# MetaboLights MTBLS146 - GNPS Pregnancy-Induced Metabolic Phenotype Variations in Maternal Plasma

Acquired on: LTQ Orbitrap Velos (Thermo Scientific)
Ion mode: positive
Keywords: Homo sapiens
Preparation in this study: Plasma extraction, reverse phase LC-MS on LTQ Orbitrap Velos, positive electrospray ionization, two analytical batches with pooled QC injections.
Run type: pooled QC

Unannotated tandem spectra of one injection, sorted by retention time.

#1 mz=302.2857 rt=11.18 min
BEGIN PEAKS
103.130/3
104.114/13
115.141/4
129.130/3
131.155/5
132.122/39
141.153/3
150.129/4
155.162/4
158.192/3
159.170/2
173.169/11
176.161/3
183.181/21
201.192/100
202.177/35
219.183/4
220.257/4
228.248/8
246.239/16
284.339/2
285.270/31
END PEAKS

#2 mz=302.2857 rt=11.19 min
BEGIN PEAKS
90.092/2
103.088/3
104.094/12
115.062/4
129.118/2
131.125/5
132.103/37
141.122/3
150.075/3
155.128/5
158.159/3
159.149/3
173.137/12
176.135/2
183.173/22
201.137/100
202.106/37
219.144/3
220.186/3
228.216/8
246.277/17
285.245/27
END PEAKS

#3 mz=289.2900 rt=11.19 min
BEGIN PEAKS
88.106/48
89.099/3
102.128/36
106.134/100
107.125/7
271.336/78
END PEAKS

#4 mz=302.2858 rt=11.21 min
BEGIN PEAKS
90.093/3
103.057/5
104.076/16
115.086/3
129.095/2
131.101/10
132.110/50
141.134/4
150.123/4
155.114/4
158.152/6
159.118/3
173.143/12
176.128/4
183.159/21
201.137/100
202.127/40
219.170/4
220.191/4
228.246/9
246.259/18
285.194/17
END PEAKS

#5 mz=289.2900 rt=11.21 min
BEGIN PEAKS
90.127/13
107.131/100
118.155/18
145.134/3
174.135/3
183.182/9
184.202/9
189.178/19
201.207/18
202.201/24
214.246/4
215.183/15
233.218/3
255.277/3
257.057/13
259.134/2
272.322/10
274.126/4
END PEAKS

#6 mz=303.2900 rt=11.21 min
BEGIN PEAKS
115.144/4
129.127/3
132.135/81
133.117/7
141.154/4
150.133/6
155.153/5
158.191/12
159.174/4
170.222/3
173.175/14
176.162/8
183.157/23
184.182/5
201.173/100
202.134/57
203.132/6
219.150/4
220.184/5
228.247/9
246.274/16
247.270/3
END PEAKS

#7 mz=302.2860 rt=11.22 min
BEGIN PEAKS
90.057/4
103.099/9
104.085/24
115.078/3
116.086/3
131.131/17
132.120/69
141.124/4
150.079/8
155.099/6
158.134/11
159.101/3
173.146/14
176.109/7
183.146/22
201.135/100
202.165/43
219.142/4
220.156/5
228.259/10
246.264/18
285.255/12
END PEAKS

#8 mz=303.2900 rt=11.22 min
BEGIN PEAKS
90.101/4
104.129/36
131.177/28
132.118/100
133.107/8
141.143/4
150.107/9
155.167/6
158.140/16
159.153/5
170.222/3
173.113/13
176.149/11
183.143/21
184.108/6
201.172/93
202.139/56
203.138/5
219.151/3
220.135/4
228.219/8
246.250/16
END PEAKS

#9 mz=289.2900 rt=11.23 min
BEGIN PEAKS
88.112/39
103.117/3
106.141/68
107.132/6
202.186/4
215.213/2
271.335/100
END PEAKS

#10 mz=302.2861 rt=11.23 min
BEGIN PEAKS
90.099/4
103.134/10
104.129/29
115.135/3
129.108/2
131.171/21
132.150/89
141.127/3
150.130/8
155.168/5
158.192/13
159.173/4
173.171/14
176.178/11
183.201/23
184.178/2
201.222/100
202.191/47
219.192/4
220.245/5
228.253/10
285.303/9
END PEAKS

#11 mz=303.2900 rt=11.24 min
BEGIN PEAKS
122.163/2
132.161/100
133.139/8
141.148/3
150.171/8
155.162/4
158.181/16
159.168/4
173.172/11
176.182/11
183.196/19
184.170/5
201.196/75
202.165/43
203.135/4
219.189/2
220.208/3
228.241/7
246.300/13
258.313/2
END PEAKS

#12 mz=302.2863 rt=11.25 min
BEGIN PEAKS
90.063/4
103.062/14
104.077/34
115.074/3
116.149/3
131.090/23
132.102/99
141.137/4
150.039/8
155.138/4
158.123/15
159.117/3
173.160/14
176.156/10
183.111/23
201.170/100
202.129/42
219.208/3
220.132/5
228.248/10
246.275/18
285.243/6
END PEAKS
